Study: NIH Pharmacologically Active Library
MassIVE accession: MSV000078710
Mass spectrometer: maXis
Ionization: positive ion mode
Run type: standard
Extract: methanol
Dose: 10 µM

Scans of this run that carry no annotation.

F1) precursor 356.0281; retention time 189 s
• 110.062   100
• 82.089   59
• 146.062   47
• 223.010   47
• 192.065   46
• 202.112   46
• 138.086   43
• 164.017   42
• 220.074   42
• 140.016   41
• 156.003   40
• 216.118   37
• 184.175   36
• 174.051   35
• 101.021   34
• 117.109   34
• 256.026   34
• 317.026   34
• 150.925   30
• 249.022   30
• 284.773   22
• 175.111   15
• 162.963   14

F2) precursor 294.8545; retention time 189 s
• 216.123   100
• 123.117   98
• 145.047   69
• 102.092   62
• 202.103   44
• 143.099   39
• 275.985   37
• 169.103   33
• 51.030   31
• 150.937   30
• 257.840   29
• 192.959   29
• 184.173   27
• 210.898   27
• 169.059   27
• 115.068   26
• 116.044   26
• 146.052   26
• 203.938   26
• 158.111   25
• 159.063   25
• 99.047   24
• 128.104   24
• 152.042   24
• 110.097   23
• 211.992   23
• 251.087   21
• 91.080   20

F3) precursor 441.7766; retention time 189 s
• 102.090   100
• 159.060   77
• 123.118   68
• 202.116   66
• 123.136   62
• 285.180   62
• 107.085   46
• 257.983   40
• 302.199   40
• 154.051   35
• 203.103   35
• 424.290   35
• 115.034   34
• 284.196   34
• 368.234   31
• 408.094   31
• 128.106   30
• 331.208   30
• 370.878   29
• 403.919   29
• 324.232   28
• 216.119   27
• 312.035   27
• 333.996   25
• 323.215   24
• 218.124   23
• 59.969   19
• 329.168   19

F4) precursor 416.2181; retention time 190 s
• 216.124   100
• 159.064   96
• 202.104   78
• 99.045   70
• 145.049   52
• 217.126   32
• 160.064   32
• 123.118   32
• 128.107   32
• 103.092   30
• 102.088   28
• 101.021   19
• 126.054   19
• 203.111   19
• 96.088   18
• 116.047   18
• 124.042   18
• 159.021   18
• 228.121   18
• 250.894   18
• 295.955   18
• 115.040   17
• 121.100   17
• 295.195   17
• 243.146   16
• 152.172   16
• 174.080   16
• 166.149   15

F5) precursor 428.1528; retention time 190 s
• 100.077   100
• 145.045   62
• 193.020   49
• 229.145   46
• 202.956   45
• 286.078   45
• 285.994   40
• 101.077   39
• 202.103   37
• 350.837   37
• 294.123   35
• 367.253   33
• 178.980   31
• 307.911   27
• 345.171   26
• 143.040   24
• 177.087   5

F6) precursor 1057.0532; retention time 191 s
• 943.983   100
• 943.990   55
• 136.072   46
• 423.963   39
• 184.175   38
• 53.035   34
• 944.558   31
• 799.018   30
• 199.093   29
• 910.774   25
• 516.834   24
• 362.819   24
• 137.071   23
• 829.797   23
• 82.945   22
• 682.784   22
• 764.654   22
• 944.998   22
• 381.887   21
• 596.716   21
• 730.830   21
• 1053.769   20
• 804.959   19
• 800.594   19
• 702.676   18
• 564.879   17
• 683.617   17
• 553.386   16

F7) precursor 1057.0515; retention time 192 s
• 944.005   100
• 298.192   39
• 136.073   36
• 387.266   34
• 834.684   28
• 729.749   27
• 639.907   26
• 902.726   25
• 137.073   24
• 241.037   24
• 645.741   23
• 880.009   23
• 674.670   22
• 549.913   21
• 617.846   21
• 670.452   21
• 793.979   21
• 1013.610   19
• 945.005   19
• 1053.705   19
• 945.998   18
• 987.870   17
• 687.051   16
• 900.151   13
• 951.889   13
• 994.670   12
• 433.963   10
• 661.802   10

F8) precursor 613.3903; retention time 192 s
• 116.106   100
• 298.202   46
• 198.185   40
• 48.023   37
• 166.155   33
• 400.005   32
• 265.091   32
• 117.116   30
• 202.123   30
• 497.103   30
• 142.118   29
• 364.843   29
• 123.117   29
• 507.210   29
• 159.062   28
• 216.120   27
• 357.961   26
• 448.407   26
• 538.329   26
• 399.284   26
• 215.992   25
• 181.026   24
• 140.901   21
• 401.993   21
• 430.223   21
• 403.036   20
• 488.747   18
• 509.858   18

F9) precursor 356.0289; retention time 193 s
• 192.065   100
• 146.060   64
• 108.046   43
• 156.010   33
• 164.072   32
• 193.066   22
• 110.060   21
• 174.053   17
• 118.064   16
• 132.045   15
• 140.015   14
• 122.064   12
• 147.069   12
• 256.026   11
• 202.100   10
• 117.056   9
• 202.064   9
• 356.032   9
• 257.032   9
• 101.017   8
• 220.080   7
• 208.061   7
• 104.050   7
• 100.007   7
• 146.086   7
• 176.082   7
• 94.068   6
• 157.052   6

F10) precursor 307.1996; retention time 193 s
• 123.118   100
• 145.053   39
• 116.106   34
• 202.106   33
• 159.066   26
• 99.045   25
• 95.084   18
• 216.139   14
• 204.109   14
• 159.134   13
• 109.045   13
• 100.044   13
• 206.868   13
• 188.140   12
• 128.109   12
• 142.120   12
• 184.100   12
• 176.095   12
• 200.143   12
• 305.185   12
• 84.973   11
• 203.115   11
• 58.073   10
• 284.186   10
• 102.091   10
• 115.037   10
• 139.915   10
• 169.038   10

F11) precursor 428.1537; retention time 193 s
• 100.074   100
• 291.959   16
• 59.000   16
• 265.165   16
• 238.894   15
• 321.936   14
• 352.925   13
• 202.103   12
• 277.979   12
• 284.690   12
• 123.119   12
• 230.996   12
• 165.010   11
• 203.140   11
• 325.980   10
• 151.020   10
• 179.058   9
• 203.109   8
• 100.117   8
• 216.115   8
• 242.073   6
• 316.860   4

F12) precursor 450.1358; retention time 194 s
• 285.179   100
• 216.120   98
• 284.119   67
• 200.143   63
• 156.103   54
• 256.028   52
• 284.189   49
• 231.910   48
• 351.088   46
• 358.910   45
• 202.132   44
• 266.019   43
• 245.152   41
• 311.216   41
• 327.002   41
• 125.123   39
• 359.253   38
• 448.306   38
• 202.106   37
• 311.982   37
• 145.051   35
• 167.824   35
• 302.019   35
• 382.295   35
• 213.051   32
• 245.977   32
• 357.091   32
• 123.117   31

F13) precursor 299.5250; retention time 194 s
• 202.108   100
• 116.103   64
• 145.051   62
• 123.116   36
• 142.124   32
• 217.129   28
• 245.151   21
• 85.878   20
• 102.101   20
• 110.093   20
• 141.016   20
• 146.038   19
• 183.164   18
• 115.040   18
• 101.023   17
• 96.107   17
• 217.108   17
• 156.066   16
• 172.085   16
• 184.170   16
• 198.185   16
• 210.112   16
• 122.938   15
• 95.082   15
• 259.091   15
• 143.099   15
• 183.029   15
• 227.062   15

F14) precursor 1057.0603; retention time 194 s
• 943.985   100
• 136.072   51
• 351.080   40
• 939.946   33
• 671.932   31
• 808.447   30
• 1000.849   28
• 510.986   25
• 381.012   24
• 421.969   24
• 824.930   24
• 893.302   24
• 521.923   23
• 521.882   21
• 450.132   20
• 568.053   20
• 719.857   19
• 399.980   19
• 799.986   19
• 943.898   19
• 944.938   17
• 133.980   17
• 808.950   17
• 378.019   16
• 563.786   16
• 942.944   15
• 831.506   14
• 945.005   13

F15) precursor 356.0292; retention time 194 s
• 192.064   100
• 108.045   69
• 146.060   53
• 101.016   43
• 132.045   35
• 156.009   34
• 256.025   22
• 110.059   21
• 100.008   18
• 190.049   18
• 174.052   17
• 118.065   17
• 164.068   16
• 338.023   16
• 136.075   15
• 140.017   15
• 257.026   15
• 316.215   11
• 162.984   11
• 242.209   10
• 150.033   10
• 109.052   10
• 202.101   9
• 124.119   9
• 240.027   9
• 91.055   9
• 145.046   9
• 203.105   9

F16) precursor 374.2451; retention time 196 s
• 159.062   100
• 116.104   42
• 99.049   39
• 189.078   39
• 235.040   38
• 143.092   36
• 208.885   35
• 255.048   35
• 171.105   34
• 305.022   33
• 123.121   31
• 338.895   30
• 332.869   28
• 145.051   27
• 239.085   26
• 146.156   15
• 124.861   15
• 328.832   14
• 171.190   11

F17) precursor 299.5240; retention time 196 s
• 159.067   100
• 123.118   99
• 216.118   76
• 145.051   65
• 143.089   63
• 196.129   57
• 170.047   56
• 99.047   52
• 116.110   51
• 246.141   49
• 185.119   48
• 75.083   43
• 254.111   43
• 162.969   42
• 170.075   40
• 92.959   39
• 211.120   39
• 202.101   37
• 272.945   37
• 126.056   36
• 181.055   36
• 202.891   35
• 284.219   28
• 95.068   21

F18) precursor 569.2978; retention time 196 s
• 284.941   100
• 381.996   87
• 75.918   85
• 440.752   82
• 239.091   80
• 204.029   76
• 154.944   69
• 384.794   69
• 490.812   69
• 567.289   67
• 268.951   65
• 502.098   65
• 519.076   65
• 301.096   62
• 322.254   60
• 341.962   60
• 412.828   58
• 455.324   56
• 432.939   51
• 525.174   51
• 318.143   45
• 407.218   42
• 198.142   35
• 352.995   35
• 415.023   35
• 166.158   18
• 284.209   9

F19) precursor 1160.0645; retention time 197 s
• 239.089   100
• 241.066   40
• 240.091   37
• 208.181   19
• 678.588   18
• 800.858   18
• 321.971   18
• 553.161   17
• 660.782   17
• 310.076   16
• 760.493   16
• 242.068   15
• 751.048   15
• 890.341   14
• 972.931   13
• 156.198   13
• 711.587   12
• 796.650   12
• 201.959   11
• 966.695   11
• 220.024   11
• 896.958   11
• 238.833   10
• 801.923   10
• 1079.582   9
• 244.221   9
• 944.001   9
• 240.814   8

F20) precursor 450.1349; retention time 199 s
• 363.077   100
• 450.141   90
• 351.080   53
• 123.116   47
• 325.721   47
• 284.186   46
• 116.881   45
• 298.205   45
• 326.074   45
• 122.830   43
• 216.124   43
• 447.139   38
• 300.889   36
• 202.987   35
• 207.897   35
• 376.824   34
• 364.087   33
• 253.176   32
• 196.118   31
• 280.981   31
• 313.936   31
• 352.083   28
• 341.244   25
• 346.222   25
• 368.888   24
• 281.007   22
• 129.018   21
• 353.051   21

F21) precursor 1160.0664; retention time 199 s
• 239.089   100
• 240.086   19
• 869.166   16
• 859.633   16
• 164.124   15
• 239.048   15
• 241.062   15
• 941.263   12
• 158.021   12
• 766.151   12
• 321.136   11
• 886.995   11
• 222.981   11
• 695.801   10
• 811.998   10
• 237.990   10
• 767.264   10
• 892.522   9
• 1050.463   9
• 735.416   9
• 1072.028   8
• 725.947   8
• 945.017   8
• 153.055   8
• 378.162   8
• 1135.463   8
• 585.730   7
• 1131.790   7

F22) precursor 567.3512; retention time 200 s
• 284.178   100
• 485.292   55
• 167.088   37
• 285.167   34
• 380.465   34
• 427.766   31
• 313.214   30
• 311.180   30
• 167.165   29
• 102.091   29
• 245.152   29
• 282.889   28
• 285.191   28
• 189.831   27
• 252.878   27
• 337.903   27
• 166.161   27
• 545.961   26
• 61.050   25
• 243.128   25
• 320.897   25
• 62.916   25
• 259.976   25
• 486.288   25
• 511.315   25
• 110.101   24
• 286.176   24
• 286.203   24

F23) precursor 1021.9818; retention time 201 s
• 418.415   100
• 299.207   89
• 943.999   88
• 581.389   86
• 459.134   75
• 784.284   75
• 262.930   70
• 583.209   68
• 298.192   65
• 461.341   61
• 543.973   61
• 944.043   61
• 481.841   60
• 829.952   56
• 641.836   54
• 167.041   53
• 293.161   53
• 833.689   51
• 367.261   49
• 856.543   49
• 1018.603   49
• 565.735   47
• 475.140   44
• 666.865   44
• 689.092   44
• 828.776   44
• 120.984   42
• 674.292   42

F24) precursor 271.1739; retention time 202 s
• 185.120   100
• 198.128   85
• 184.110   47
• 183.105   46
• 196.127   46
• 198.088   38
• 145.046   32
• 168.953   32
• 203.112   32
• 138.932   30
• 199.123   30
• 138.960   27
• 140.986   27
• 168.072   27
• 171.101   26
• 230.935   26
• 211.132   25
• 169.088   24
• 154.068   22
• 212.142   21
• 226.151   21
• 226.127   19
• 197.118   18
• 199.188   15
• 163.992   14
• 246.975   13
• 128.946   11
• 199.146   7

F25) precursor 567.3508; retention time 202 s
• 567.354   100
• 152.954   67
• 485.289   60
• 285.171   52
• 262.008   51
• 252.859   49
• 421.891   49
• 455.375   49
• 227.143   48
• 456.893   48
• 486.285   47
• 361.842   46
• 451.142   45
• 488.284   44
• 543.926   43
• 212.015   42
• 356.035   42
• 402.197   42
• 110.091   40
• 245.159   40
• 391.822   40
• 220.935   37
• 306.156   35
• 352.880   35
• 324.964   34
• 487.286   34
• 166.980   32
• 284.188   29

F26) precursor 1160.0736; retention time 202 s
• 239.088   100
• 240.091   23
• 537.493   18
• 234.768   17
• 242.067   17
• 241.069   15
• 397.000   14
• 768.650   14
• 154.039   13
• 239.131   13
• 450.140   13
• 620.882   12
• 236.997   12
• 156.945   12
• 676.640   11
• 166.163   10
• 901.895   10
• 946.927   10
• 332.230   10
• 737.944   10
• 507.146   9
• 1050.489   9
• 754.872   9
• 244.118   8
• 241.881   7
• 756.114   6
• 868.380   6
• 240.240   6

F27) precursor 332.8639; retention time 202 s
• 123.117   100
• 216.128   77
• 172.114   65
• 284.206   65
• 202.115   48
• 227.146   48
• 108.082   47
• 144.060   47
• 209.078   47
• 246.038   47
• 229.094   44
• 99.043   43
• 145.050   43
• 115.951   41
• 141.026   40
• 159.057   33
• 228.119   32
• 284.183   31
• 216.159   18
• 279.079   18
• 245.136   16

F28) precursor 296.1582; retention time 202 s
• 185.110   100
• 115.064   63
• 91.057   62
• 123.117   49
• 191.079   47
• 151.108   46
• 102.072   43
• 239.091   43
• 156.967   42
• 168.036   42
• 235.935   41
• 221.085   40
• 215.992   37
• 285.849   36
• 62.932   33
• 143.996   33
• 163.902   33
• 223.055   33
• 237.089   33
• 202.106   31
• 192.081   12
• 258.723   11

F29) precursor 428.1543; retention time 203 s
• 100.076   100
• 216.125   25
• 274.958   10
• 65.086   10
• 101.078   10
• 102.090   9
• 275.063   9
• 267.950   8
• 217.122   8
• 177.081   8
• 227.143   8
• 229.133   8
• 83.072   8
• 213.909   8
• 241.089   7
• 166.155   7
• 69.900   6
• 85.988   6
• 99.041   6
• 166.063   6
• 295.082   6
• 159.059   5
• 291.928   5

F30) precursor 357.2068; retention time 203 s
• 216.125   100
• 202.106   80
• 159.068   57
• 145.048   44
• 143.092   38
• 144.082   37
• 123.117   34
• 115.042   31
• 217.121   25
• 157.100   24
• 100.043   23
• 185.965   22
• 216.147   22
• 245.161   22
• 151.130   21
• 128.108   20
• 251.074   20
• 99.041   20
• 102.092   20
• 206.101   20
• 143.072   19
• 87.047   19
• 147.050   19
• 284.186   19
• 155.889   18
• 176.089   18
• 195.130   18
• 341.237   18
